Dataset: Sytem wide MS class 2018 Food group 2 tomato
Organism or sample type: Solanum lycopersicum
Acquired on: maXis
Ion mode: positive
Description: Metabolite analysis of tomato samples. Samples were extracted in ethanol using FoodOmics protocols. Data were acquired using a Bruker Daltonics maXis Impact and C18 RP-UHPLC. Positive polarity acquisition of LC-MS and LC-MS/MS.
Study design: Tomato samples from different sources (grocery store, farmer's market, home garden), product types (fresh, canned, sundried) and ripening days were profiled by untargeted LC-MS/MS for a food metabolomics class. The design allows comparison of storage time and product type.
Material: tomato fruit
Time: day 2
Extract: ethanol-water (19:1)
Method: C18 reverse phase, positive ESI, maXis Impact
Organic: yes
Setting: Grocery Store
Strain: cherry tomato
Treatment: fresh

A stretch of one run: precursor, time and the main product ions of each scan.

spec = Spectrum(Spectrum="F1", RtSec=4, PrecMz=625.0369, peaks=[(331.954,12),(393.972,23),(413.977,15),(415.971,15),(455.988,23),(475.994,25),(477.989,47),(540.007,111),(541.008,15),(558.015,39),(622.029,1000),(623.032,183)])

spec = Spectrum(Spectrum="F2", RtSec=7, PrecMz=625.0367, peaks=[(331.954,17),(351.959,12),(393.971,31),(413.977,19),(415.973,19),(455.987,23),(475.994,30),(477.989,47),(540.006,129),(541.010,17),(558.017,43),(622.029,1000),(623.033,172)])

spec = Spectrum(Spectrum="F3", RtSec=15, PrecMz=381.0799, peaks=[(128.026,21),(129.020,37),(139.001,31),(146.022,23),(155.029,32),(164.036,28),(189.006,21),(191.040,53),(200.046,138),(203.054,1000),(204.058,47),(209.053,18),(219.031,21),(381.078,125)])

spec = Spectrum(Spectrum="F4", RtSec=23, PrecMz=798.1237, peaks=[(160.076,1000),(161.079,128),(177.103,164),(178.107,14),(622.029,180),(623.031,29)])

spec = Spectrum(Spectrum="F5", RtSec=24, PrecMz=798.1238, peaks=[(160.076,1000),(161.080,135),(177.103,166),(178.105,21),(622.030,178),(623.031,41)])

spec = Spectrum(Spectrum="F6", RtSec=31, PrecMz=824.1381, peaks=[(160.076,51),(174.091,305),(175.095,83),(186.091,1000),(187.095,166),(203.055,174),(203.120,885),(204.123,106),(622.031,118),(644.015,97)])

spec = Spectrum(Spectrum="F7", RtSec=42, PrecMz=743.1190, peaks=[(105.072,124),(122.099,46),(540.007,57),(622.028,1000),(623.038,233)])

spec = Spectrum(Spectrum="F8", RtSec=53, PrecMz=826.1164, peaks=[(146.059,31),(188.071,244),(189.072,47),(203.052,74),(205.097,120),(206.105,13),(540.002,16),(622.029,1000),(623.030,129),(624.036,23),(644.017,22)])

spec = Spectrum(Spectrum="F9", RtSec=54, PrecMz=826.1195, peaks=[(146.059,25),(188.071,257),(189.074,21),(203.054,103),(205.100,88),(540.011,16),(622.029,1000),(623.029,169),(644.003,54)])

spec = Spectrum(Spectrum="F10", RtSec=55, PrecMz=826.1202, peaks=[(146.061,36),(188.072,230),(189.078,37),(203.052,271),(204.061,37),(205.097,167),(622.030,1000),(623.032,160),(644.013,98)])

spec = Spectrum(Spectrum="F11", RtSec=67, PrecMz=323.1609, peaks=[(117.068,56),(135.044,102),(144.081,1000),(145.085,204),(147.044,240),(163.038,106),(185.107,46),(288.125,61)])

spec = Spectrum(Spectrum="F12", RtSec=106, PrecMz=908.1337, peaks=[(185.040,128),(287.111,1000),(288.114,235),(289.119,56),(644.020,48)])

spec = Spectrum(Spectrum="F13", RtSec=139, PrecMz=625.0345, peaks=[(331.953,12),(393.971,25),(413.977,18),(415.974,17),(455.989,21),(475.994,25),(477.990,43),(540.007,115),(541.007,14),(558.018,42),(622.029,1000),(623.032,183)])

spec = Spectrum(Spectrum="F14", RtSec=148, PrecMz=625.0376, peaks=[(331.955,13),(393.971,25),(413.977,13),(415.972,16),(455.988,21),(475.992,22),(477.989,45),(540.006,114),(541.007,14),(558.017,43),(622.029,1000),(623.032,178)])

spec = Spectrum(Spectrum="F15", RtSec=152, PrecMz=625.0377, peaks=[(331.953,11),(393.971,20),(413.977,12),(415.973,15),(455.989,21),(475.995,27),(477.990,45),(540.006,113),(541.010,14),(558.017,39),(622.029,1000),(623.031,184)])

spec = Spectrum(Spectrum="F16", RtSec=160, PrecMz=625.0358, peaks=[(331.954,12),(393.971,25),(413.977,15),(415.973,16),(455.987,21),(475.993,25),(477.990,42),(540.006,113),(541.008,15),(558.016,37),(622.029,1000),(623.033,176)])

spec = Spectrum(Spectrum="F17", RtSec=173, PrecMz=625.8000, peaks=[(289.944,24),(393.969,36),(413.981,31),(455.990,31),(475.996,40),(477.993,56),(478.994,28),(540.008,111),(541.009,88),(558.015,39),(559.019,40),(622.029,559),(623.032,1000),(624.032,152)])

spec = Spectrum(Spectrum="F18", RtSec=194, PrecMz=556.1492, peaks=[(153.019,1000),(154.023,107),(273.079,168),(274.078,92),(553.251,250),(554.252,54)])

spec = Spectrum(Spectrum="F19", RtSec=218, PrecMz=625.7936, peaks=[(331.957,50),(393.973,37),(457.207,79),(477.991,49),(535.760,149),(536.262,122),(540.004,103),(541.009,104),(558.019,45),(592.384,39),(622.028,587),(623.033,1000),(624.034,178),(625.792,37)])

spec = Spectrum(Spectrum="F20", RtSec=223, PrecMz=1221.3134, peaks=[(129.056,20),(147.066,26),(303.051,1000),(304.054,151),(305.056,28),(465.104,170),(466.106,38),(611.163,31),(612.165,10)])

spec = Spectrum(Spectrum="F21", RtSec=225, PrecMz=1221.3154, peaks=[(129.056,13),(147.066,24),(303.051,1000),(304.053,143),(305.056,42),(465.104,141),(466.108,44),(611.161,26),(1210.599,13)])

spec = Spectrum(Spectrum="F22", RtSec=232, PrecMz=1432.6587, peaks=[(163.060,26),(325.118,24),(383.294,18),(412.319,18),(814.464,22),(1030.527,42),(1090.549,24),(1091.539,22),(1372.644,136),(1373.633,86),(1374.631,30),(1375.656,21),(1430.640,58),(1432.658,1000)])

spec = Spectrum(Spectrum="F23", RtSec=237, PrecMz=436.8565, peaks=[(127.039,23),(147.045,252),(153.018,435),(201.011,22),(219.023,29),(237.025,27),(273.076,1000),(274.079,134),(279.042,29),(345.047,21),(363.063,36),(381.076,23),(410.308,38),(423.080,47)])

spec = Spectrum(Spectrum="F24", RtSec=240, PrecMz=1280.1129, peaks=[(652.403,25),(1030.526,42),(1031.518,22),(1048.532,29),(1090.541,39),(1091.553,20),(1210.585,232),(1211.591,141),(1212.593,57),(1270.607,1000),(1271.611,689),(1272.613,282),(1273.617,101),(1274.615,25)])

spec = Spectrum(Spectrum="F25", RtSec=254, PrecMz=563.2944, peaks=[(145.049,111),(161.134,81),(255.211,117),(430.332,152),(457.207,483),(457.708,169),(490.354,127),(512.244,105),(526.756,587),(527.258,222),(527.758,75),(535.762,1000),(536.264,443),(536.765,126)])

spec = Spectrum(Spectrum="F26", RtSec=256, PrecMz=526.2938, peaks=[(127.038,507),(145.051,961),(161.127,527),(255.216,478),(410.307,696),(416.352,1000),(444.720,401),(457.205,860),(459.727,836),(519.773,522),(520.262,681),(520.773,377)])

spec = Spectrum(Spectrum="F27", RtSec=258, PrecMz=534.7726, peaks=[(140.107,101),(145.049,58),(161.132,69),(255.210,67),(273.222,35),(428.351,125),(457.204,227),(457.709,49),(468.749,39),(525.764,80),(526.271,54),(526.758,147),(527.256,87),(534.772,1000)])

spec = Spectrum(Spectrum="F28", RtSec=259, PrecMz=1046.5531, peaks=[(140.108,389),(145.049,80),(163.060,92),(255.214,145),(273.221,176),(325.117,68),(333.059,64),(412.326,167),(413.319,82),(435.275,73),(1030.523,397),(1031.529,158),(1044.537,358),(1046.550,1000)])

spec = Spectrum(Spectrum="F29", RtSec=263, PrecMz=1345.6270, peaks=[(145.050,24),(163.060,43),(273.222,44),(295.103,70),(325.115,36),(413.305,39),(415.321,1000),(416.325,292),(417.335,151),(418.339,30),(577.374,131),(578.375,45),(579.388,39),(739.429,23)])

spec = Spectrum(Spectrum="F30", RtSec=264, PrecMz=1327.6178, peaks=[(145.049,56),(163.061,83),(181.122,58),(295.103,105),(325.114,70),(399.327,60),(415.321,1000),(416.325,295),(417.336,430),(418.341,112),(577.373,149),(578.377,54),(579.388,154),(709.414,57)])

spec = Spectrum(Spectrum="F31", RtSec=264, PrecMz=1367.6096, peaks=[(145.050,67),(163.062,90),(295.102,155),(325.114,138),(415.320,641),(416.325,338),(417.336,630),(418.339,182),(577.375,343),(578.376,305),(579.387,366),(580.389,85),(1034.518,94),(1367.610,1000)])

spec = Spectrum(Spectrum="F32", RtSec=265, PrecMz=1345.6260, peaks=[(163.061,58),(259.084,33),(273.224,39),(295.101,76),(325.112,56),(401.345,46),(415.321,1000),(416.325,292),(417.334,111),(418.336,25),(419.351,36),(577.375,122),(578.377,43),(579.382,31)])

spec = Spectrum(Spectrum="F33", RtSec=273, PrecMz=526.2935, peaks=[(121.101,406),(127.040,267),(145.048,341),(147.119,243),(161.132,466),(255.217,302),(416.353,992),(417.355,425),(456.700,243),(457.206,1000),(458.207,210),(519.763,815),(520.272,673),(520.768,232)])

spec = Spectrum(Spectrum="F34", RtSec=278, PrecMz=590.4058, peaks=[(572.395,111),(590.404,1000)])

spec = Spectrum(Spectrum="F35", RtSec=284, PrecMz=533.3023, peaks=[(145.050,276),(430.369,610),(431.370,195),(457.209,340),(479.137,163),(526.775,1000),(527.275,412)])

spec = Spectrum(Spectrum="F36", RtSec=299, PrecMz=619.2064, peaks=[(289.943,61),(291.937,58),(331.954,95),(351.962,74),(393.972,174),(413.978,137),(415.974,143),(455.988,173),(457.989,54),(475.992,216),(477.989,396),(540.008,1000),(541.009,82),(558.017,391)])

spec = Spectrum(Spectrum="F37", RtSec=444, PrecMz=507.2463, peaks=[(124.939,162),(170.980,521),(227.010,59),(461.203,155),(462.217,50),(507.248,1000)])

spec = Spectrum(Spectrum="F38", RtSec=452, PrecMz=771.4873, peaks=[(771.486,1000),(771.593,34)])

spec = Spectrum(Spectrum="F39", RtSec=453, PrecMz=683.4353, peaks=[(507.245,50),(508.250,21),(683.435,1000)])

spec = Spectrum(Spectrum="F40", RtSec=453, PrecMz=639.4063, peaks=[(639.409,1000)])

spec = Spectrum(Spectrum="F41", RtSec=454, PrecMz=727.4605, peaks=[(641.336,11),(727.460,1000)])

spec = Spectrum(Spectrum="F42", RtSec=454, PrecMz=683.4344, peaks=[(507.245,13),(683.435,1000)])

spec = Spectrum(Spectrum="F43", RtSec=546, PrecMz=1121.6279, peaks=[(571.386,71),(572.392,36),(843.390,41),(1121.625,1000)])

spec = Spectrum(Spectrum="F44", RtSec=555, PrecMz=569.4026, peaks=[(282.279,49),(311.308,61),(511.392,111),(512.407,83),(569.405,1000)])

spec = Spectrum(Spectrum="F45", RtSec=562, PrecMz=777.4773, peaks=[(184.075,64),(185.040,26),(203.062,43),(331.103,32),(347.096,127),(348.092,30),(349.111,37),(452.365,34),(774.501,31),(775.010,34),(777.475,1000)])

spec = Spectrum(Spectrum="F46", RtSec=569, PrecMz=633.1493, peaks=[(223.068,33),(300.068,45),(357.067,73),(633.148,1000)])

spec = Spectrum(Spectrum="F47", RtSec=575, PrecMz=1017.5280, peaks=[(959.574,1000),(960.575,527),(961.584,134),(962.578,49)])

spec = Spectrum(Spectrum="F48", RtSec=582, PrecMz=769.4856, peaks=[(184.075,16),(195.004,26),(325.213,41),(467.255,19),(489.239,23),(491.261,134),(492.269,41),(519.293,80),(520.293,24),(769.486,1000)])

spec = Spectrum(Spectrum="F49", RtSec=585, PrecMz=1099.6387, peaks=[(226.956,23),(821.431,24),(935.567,31),(1099.636,1000)])

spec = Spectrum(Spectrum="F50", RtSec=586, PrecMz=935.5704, peaks=[(657.346,39),(658.345,15),(683.362,18),(769.475,21),(935.571,1000)])

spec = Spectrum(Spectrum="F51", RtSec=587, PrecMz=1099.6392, peaks=[(935.585,45),(1099.639,1000)])

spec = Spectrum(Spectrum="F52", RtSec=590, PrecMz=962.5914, peaks=[(601.441,15),(681.343,65),(682.347,20),(683.360,71),(684.362,21),(736.534,15),(769.474,13),(795.504,21),(799.529,19),(960.577,15),(962.590,1000)])

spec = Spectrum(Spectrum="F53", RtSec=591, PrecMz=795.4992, peaks=[(517.276,112),(519.296,100),(601.458,48),(736.533,765),(737.536,289),(738.542,74),(795.504,1000)])

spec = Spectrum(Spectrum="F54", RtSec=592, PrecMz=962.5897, peaks=[(681.347,69),(682.349,22),(683.362,84),(684.364,26),(736.533,13),(799.533,16),(962.590,1000)])

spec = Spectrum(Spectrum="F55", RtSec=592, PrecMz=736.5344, peaks=[(482.312,10),(736.534,1000)])

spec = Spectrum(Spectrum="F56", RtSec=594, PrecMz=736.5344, peaks=[(482.313,8),(736.534,1000)])

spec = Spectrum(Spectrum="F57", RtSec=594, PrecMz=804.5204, peaks=[(736.533,1000),(736.632,38),(737.538,488),(738.545,115),(739.547,28),(758.516,30)])

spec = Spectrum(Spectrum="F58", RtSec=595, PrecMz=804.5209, peaks=[(736.535,1000),(737.439,17),(737.538,436),(738.538,101),(739.540,18),(758.522,22),(758.579,16),(759.510,19)])

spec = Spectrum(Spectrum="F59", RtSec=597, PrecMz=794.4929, peaks=[(736.533,1000),(737.538,459),(738.541,104),(739.548,21)])

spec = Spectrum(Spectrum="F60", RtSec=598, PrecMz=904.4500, peaks=[(736.534,1000),(737.539,528),(738.541,120),(739.536,34),(769.456,38)])

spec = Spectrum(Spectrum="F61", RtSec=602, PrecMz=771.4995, peaks=[(195.005,37),(226.953,39),(325.215,48),(467.269,43),(489.235,42),(491.262,38),(493.282,107),(494.279,38),(519.289,39),(645.550,44),(769.477,480),(771.503,1000)])

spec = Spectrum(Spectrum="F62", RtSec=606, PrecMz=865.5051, peaks=[(519.296,80),(520.299,34),(559.283,42),(560.297,21),(797.518,1000),(798.522,572),(799.525,139),(800.532,32),(819.497,30),(820.494,10)])

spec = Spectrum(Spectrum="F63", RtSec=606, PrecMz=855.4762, peaks=[(335.262,27),(519.296,79),(520.299,47),(797.518,1000),(798.523,602),(799.524,116),(800.525,30)])

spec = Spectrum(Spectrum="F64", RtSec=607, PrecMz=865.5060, peaks=[(299.071,16),(335.257,11),(519.294,96),(520.294,46),(521.298,11),(559.283,31),(560.284,10),(797.518,1000),(798.521,608),(799.521,144),(800.524,35),(819.498,33),(820.509,27)])

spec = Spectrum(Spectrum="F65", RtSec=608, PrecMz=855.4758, peaks=[(519.293,91),(520.301,23),(720.531,19),(797.518,1000),(798.521,578),(799.520,124),(800.527,41),(853.591,13),(855.483,15)])

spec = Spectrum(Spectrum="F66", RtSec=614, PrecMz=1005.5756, peaks=[(782.475,53),(937.585,1000),(938.594,711),(939.595,172),(940.593,74)])

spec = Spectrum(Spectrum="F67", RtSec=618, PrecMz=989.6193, peaks=[(226.953,22),(681.335,29),(683.365,21),(925.591,26),(989.617,1000)])

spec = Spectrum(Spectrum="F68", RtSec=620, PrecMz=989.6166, peaks=[(937.586,73),(989.617,1000)])

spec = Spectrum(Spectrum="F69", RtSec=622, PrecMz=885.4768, peaks=[(605.235,66),(607.252,152),(721.476,52),(885.476,1000)])

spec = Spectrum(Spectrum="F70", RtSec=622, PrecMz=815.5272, peaks=[(377.268,86),(378.271,11),(461.252,14),(535.290,8),(553.301,8),(812.503,9),(815.529,1000)])

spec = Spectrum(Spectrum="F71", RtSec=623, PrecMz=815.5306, peaks=[(369.246,11),(370.244,8),(377.266,74),(378.269,39),(461.251,21),(745.476,8),(813.490,9),(815.528,1000)])

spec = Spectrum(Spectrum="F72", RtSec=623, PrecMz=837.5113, peaks=[(335.261,55),(782.460,72),(837.507,1000)])

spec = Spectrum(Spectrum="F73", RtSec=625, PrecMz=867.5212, peaks=[(299.077,11),(519.294,48),(520.299,21),(521.308,48),(522.310,20),(559.288,20),(799.534,1000),(800.429,19),(800.537,617),(801.540,135),(802.547,31),(821.522,33),(822.529,18),(865.602,12)])

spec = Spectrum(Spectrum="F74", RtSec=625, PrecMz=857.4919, peaks=[(519.299,36),(520.294,16),(521.301,29),(522.300,10),(799.422,16),(799.533,1000),(800.535,567),(801.538,125),(802.541,32)])

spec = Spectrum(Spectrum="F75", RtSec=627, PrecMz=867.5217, peaks=[(259.083,14),(299.075,12),(519.298,43),(520.296,24),(521.308,63),(522.309,19),(559.286,16),(561.301,21),(799.535,1000),(800.536,611),(801.536,170),(802.537,28),(821.516,37),(822.516,22)])

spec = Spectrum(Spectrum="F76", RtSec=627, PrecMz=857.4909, peaks=[(519.292,81),(521.307,49),(522.315,17),(799.365,15),(799.534,1000),(800.538,582),(801.536,115),(802.544,24)])

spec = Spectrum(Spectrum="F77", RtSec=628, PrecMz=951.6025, peaks=[(673.378,28),(681.340,34),(682.349,19),(781.180,26),(799.521,26),(800.532,20),(951.604,1000)])

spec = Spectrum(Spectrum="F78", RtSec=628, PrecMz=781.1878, peaks=[(184.074,1000),(185.075,89),(335.262,97),(336.258,51),(337.272,112),(355.068,47),(357.069,46),(429.341,46),(598.479,49),(616.498,47),(651.459,75),(778.542,104),(779.545,109),(781.190,890)])

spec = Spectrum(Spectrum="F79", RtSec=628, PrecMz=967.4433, peaks=[(429.327,110),(799.535,1000),(800.533,459),(801.531,101),(964.598,57),(965.610,54)])

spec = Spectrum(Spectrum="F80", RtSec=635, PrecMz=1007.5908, peaks=[(683.349,36),(939.606,1000),(940.607,519),(941.609,190),(942.607,56),(961.582,37)])

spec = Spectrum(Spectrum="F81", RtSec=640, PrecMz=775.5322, peaks=[(184.075,156),(216.921,34),(311.265,22),(495.294,107),(521.309,120),(522.311,31),(773.511,64),(775.535,1000)])

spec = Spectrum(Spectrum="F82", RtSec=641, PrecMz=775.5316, peaks=[(184.074,194),(335.267,52),(338.276,36),(495.298,113),(521.307,94),(651.455,68),(773.495,74),(775.535,1000)])

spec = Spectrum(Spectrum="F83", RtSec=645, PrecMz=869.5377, peaks=[(299.071,13),(521.310,101),(522.313,33),(561.302,23),(562.299,11),(639.495,11),(801.551,1000),(802.552,573),(803.559,141),(804.558,31),(823.541,28),(824.534,12)])

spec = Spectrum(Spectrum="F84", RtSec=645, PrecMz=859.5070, peaks=[(337.275,11),(521.309,82),(522.321,18),(523.313,11),(801.550,1000),(801.652,20),(802.552,558),(803.560,132),(804.559,27),(855.600,28),(856.602,49),(857.611,24)])

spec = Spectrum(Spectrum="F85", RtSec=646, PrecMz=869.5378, peaks=[(519.298,23),(521.308,66),(522.313,31),(561.297,16),(801.550,1000),(802.550,582),(803.559,147),(804.558,35),(823.527,24),(824.534,21)])

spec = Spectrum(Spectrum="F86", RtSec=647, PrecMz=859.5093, peaks=[(519.296,28),(521.306,64),(523.325,22),(583.270,20),(605.243,33),(801.549,1000),(802.553,568),(803.557,112),(804.553,20),(855.597,18),(856.596,16),(857.583,29)])

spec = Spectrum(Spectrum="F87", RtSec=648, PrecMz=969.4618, peaks=[(519.307,48),(775.541,66),(801.550,1000),(802.554,485),(803.563,58),(965.626,129),(966.630,196)])

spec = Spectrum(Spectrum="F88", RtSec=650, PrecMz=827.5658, peaks=[(216.925,35),(519.298,92),(520.302,43),(521.305,26),(549.342,71),(550.346,30),(773.520,25),(827.563,1000)])

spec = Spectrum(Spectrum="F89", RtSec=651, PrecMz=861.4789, peaks=[(301.215,34),(583.252,76),(584.254,31),(605.239,103),(606.238,30),(607.265,19),(635.464,78),(636.469,28),(801.552,54),(802.557,49),(858.086,23),(858.571,33),(861.477,1000)])

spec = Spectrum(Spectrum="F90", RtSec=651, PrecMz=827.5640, peaks=[(216.924,78),(226.954,48),(295.896,39),(519.292,100),(520.299,40),(549.343,41),(769.478,59),(827.562,1000)])

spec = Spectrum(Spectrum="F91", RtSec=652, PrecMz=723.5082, peaks=[(148.998,397),(216.923,148),(226.954,78),(573.494,57),(575.493,51),(595.471,188),(596.477,78),(597.483,75),(598.491,54),(600.516,57),(721.475,164),(723.513,1000)])
